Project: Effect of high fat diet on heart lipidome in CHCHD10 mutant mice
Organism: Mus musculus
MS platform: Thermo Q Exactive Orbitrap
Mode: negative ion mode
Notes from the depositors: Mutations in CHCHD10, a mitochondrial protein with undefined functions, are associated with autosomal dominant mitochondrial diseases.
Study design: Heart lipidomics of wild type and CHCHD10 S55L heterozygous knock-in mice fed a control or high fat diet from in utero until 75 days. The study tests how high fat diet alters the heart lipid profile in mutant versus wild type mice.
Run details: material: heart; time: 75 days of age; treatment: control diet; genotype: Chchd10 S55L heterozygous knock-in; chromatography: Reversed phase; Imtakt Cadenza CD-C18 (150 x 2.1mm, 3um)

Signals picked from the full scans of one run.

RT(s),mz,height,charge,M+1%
1221,1235.748,2.5e5,1,67
1221,906.548,2.1e5,1,47
1221,894.662,1.2e5,-,-
1221,842.631,1.1e5,-,-
1221,1569.231,7.4e4,1,55
1221,960.670,7.1e4,-,-
1221,716.558,7.0e4,1,56
1222,1552.226,6.4e4,1,65
1223,870.564,5.5e5,1,46
1223,1550.152,1.2e5,1,70
1223,938.550,1.0e5,1,76
1223,1577.239,9.9e4,1,84
1223,1574.144,9.3e4,1,80
1223,235.926,7.6e4,-,-
1223,1582.154,7.3e4,1,105
1223,1175.753,7.2e4,1,87
1223,1566.184,6.6e4,1,127
1224,914.552,2.4e5,1,69
1224,740.561,2.4e5,1,53
1224,841.572,2.1e5,-,-
1224,887.555,1.7e5,-,-
1224,783.636,1.1e5,1,65
1224,860.599,1.1e5,1,53
1224,862.539,8.5e4,-,-
1224,908.533,8.4e4,1,57
1224,968.584,8.2e4,-,-
1224,1560.171,6.6e4,-,-
1224,982.541,6.3e4,-,-
1224,876.551,5.3e4,-,-
1225,863.555,4.0e5,1,54
1225,979.637,1.3e5,1,59
1225,931.543,7.8e4,1,79
1227,911.652,6.8e5,1,46
1227,837.542,1.3e5,-,-
1227,807.594,6.2e4,-,-
1227,940.627,6.1e4,-,-
1228,910.656,5.3e5,-,-
1228,818.629,4.9e5,1,59
1228,868.646,2.2e5,1,87
1228,1239.782,1.8e5,-,-
1228,934.656,1.3e5,1,60
1228,919.631,1.2e5,1,61
1228,1344.119,1.1e5,1,106
1228,820.551,7.2e4,-,-
1228,889.629,6.4e4,-,-
1229,678.530,6.6e5,1,48
1229,564.535,5.3e5,1,37
1229,724.520,2.5e5,1,55
1229,751.622,1.4e5,1,44
1229,709.459,1.2e5,1,49
1229,876.716,7.7e4,1,53
1229,978.643,7.2e4,-,-
1229,699.431,6.4e4,-,-
1230,689.402,1.1e5,1,44
1230,736.567,1.0e5,-,-
1230,956.562,9.2e4,-,-
1231,888.575,3.6e5,1,58
1231,905.565,1.3e5,1,39
1231,1201.768,8.3e4,1,89
1231,890.728,6.7e4,-,-
1231,692.449,5.5e4,-,-
1232,652.545,2.2e5,-,-
1232,1240.786,1.3e5,-,-
1234,595.543,2.2e5,1,40
1234,916.568,1.5e5,1,51
1234,1084.714,1.1e5,1,66
1234,843.593,1.0e5,-,-
1234,788.618,9.1e4,-,-
1234,933.561,8.1e4,-,-
1234,1006.699,7.2e4,-,-
1234,957.565,6.4e4,-,-
1235,762.604,4.1e5,1,45
1235,848.580,4.1e5,-,-
1235,865.574,2.8e5,1,39
1235,732.555,2.4e5,1,51
1235,790.577,1.3e5,1,47
1235,1137.738,1.2e5,1,60
1235,712.567,9.9e4,1,51
1235,1033.717,9.7e4,1,67
1235,881.565,9.0e4,1,56
1235,715.418,8.6e4,1,47
1235,789.622,8.2e4,-,-
1235,902.729,6.3e4,1,64
1236,590.551,5.8e5,1,42
1236,826.560,2.7e5,1,50
1236,864.576,2.4e5,-,-
1236,872.580,1.8e5,1,43
1236,1372.148,7.8e4,-,-
1236,932.562,6.7e4,-,-
1236,916.745,6.7e4,-,-
1236,725.446,5.5e4,-,-
1237,822.600,5.9e5,1,48
1237,1007.701,1.3e5,1,64
1237,843.550,1.1e5,-,-
1237,1058.699,1.1e5,1,60
1238,735.475,1.4e5,1,47
1238,695.547,1.3e5,1,42
1238,944.704,1.1e5,-,-
1238,980.682,8.4e4,1,64
1238,814.544,8.1e4,-,-
1238,845.648,6.7e4,-,-
1238,686.554,6.4e4,-,-
1238,736.553,5.6e4,-,-
1238,903.649,5.4e4,-,-
1238,658.546,5.2e4,-,-
1239,936.669,1.9e5,1,58
1239,770.533,1.7e5,1,44
1239,777.637,1.6e5,1,72
1239,1321.120,1.2e5,-,-
1239,945.617,1.0e5,1,63
1239,996.617,9.8e4,1,70
1239,680.586,9.2e4,-,-
1239,1320.117,8.1e4,-,-
1239,632.938,7.3e4,-,-
1239,959.642,6.9e4,-,-
1239,884.736,6.8e4,-,-
1239,1571.241,6.5e4,1,98
1239,1061.640,6.2e4,-,-
1241,1383.873,5.8e5,1,70
1241,796.548,5.1e5,1,50
1241,705.579,4.7e5,1,48
1241,942.652,4.2e5,1,46
1241,993.651,4.0e5,1,72
1241,678.562,1.7e5,-,-
1241,1010.642,1.2e5,1,66
1241,692.341,1.2e5,1,44
1241,864.534,1.1e5,-,-
1241,889.669,7.2e4,-,-
1241,1370.133,7.0e4,1,68
1241,1005.607,6.6e4,-,-
1241,898.655,6.2e4,-,-
1241,787.524,6.1e4,-,-
1241,1055.624,5.9e4,-,-
1242,1541.238,3.0e5,1,106
1242,902.611,2.9e5,1,52
1242,872.684,2.6e5,1,53
1242,941.636,2.1e5,-,-
1242,1591.254,1.7e5,1,92
1242,1002.599,1.0e5,1,58
1242,858.520,6.7e4,-,-
1242,857.012,5.6e4,-,-
1243,928.627,6.7e5,1,55
1243,877.629,5.3e5,1,51
1243,851.614,3.5e5,1,50
1243,850.610,2.9e5,-,-
1243,870.623,2.8e5,1,61
1243,858.766,1.7e5,-,-
1243,987.636,1.6e5,1,65
1243,214.422,1.4e5,-,-
1243,998.752,1.3e5,1,66
1243,774.581,1.2e5,1,51
1243,909.643,1.2e5,-,-
1243,824.603,1.2e5,1,49
1243,1000.720,8.4e4,2,141
1243,944.601,6.9e4,-,-
1243,971.654,6.7e4,1,89
1243,918.590,6.4e4,1,91
1243,214.672,6.0e4,-,-
1244,750.582,1.5e5,1,48
1244,819.663,1.5e5,1,54
1244,1407.057,6.9e4,2,189
1244,1545.205,5.9e4,-,-
1245,799.656,1.3e5,1,52
1245,712.565,1.0e5,1,53
1245,818.650,7.9e4,-,-
1245,1394.047,7.5e4,2,188
1246,846.668,2.7e5,-,-
1246,1515.224,1.7e5,1,80
1246,863.688,1.5e5,1,68
1246,1565.233,9.1e4,1,69
1248,814.642,4.4e5,1,54
1248,987.710,1.2e5,2,136
1248,873.622,7.7e4,-,-
1248,884.695,6.4e4,-,-
1248,1532.221,5.3e4,-,-
1249,915.628,2.6e5,-,-
1249,883.629,1.9e5,-,-
1249,207.918,1.4e5,-,-
1249,979.593,7.8e4,1,64
1249,831.045,6.7e4,-,-
1249,825.638,6.1e4,-,-
1250,704.562,3.3e5,-,-
1250,784.586,2.2e5,1,69
1250,961.619,2.1e5,1,60
1250,894.623,2.0e5,-,-
1250,976.586,1.2e5,1,58
1250,945.642,6.9e4,-,-
1250,208.169,6.5e4,-,-
1251,916.638,5.5e5,1,50
1251,972.741,1.7e5,1,56
1251,1517.235,1.2e5,1,52
1251,883.692,9.8e4,-,-
1251,1381.043,8.3e4,2,161
1251,1018.595,6.8e4,1,73
1251,309.171,6.6e4,-,-
1251,946.643,6.6e4,-,-
1251,1531.215,5.7e4,-,-
1252,912.671,4.4e5,1,62
1252,889.619,3.2e5,1,41
1252,840.657,1.6e5,1,69
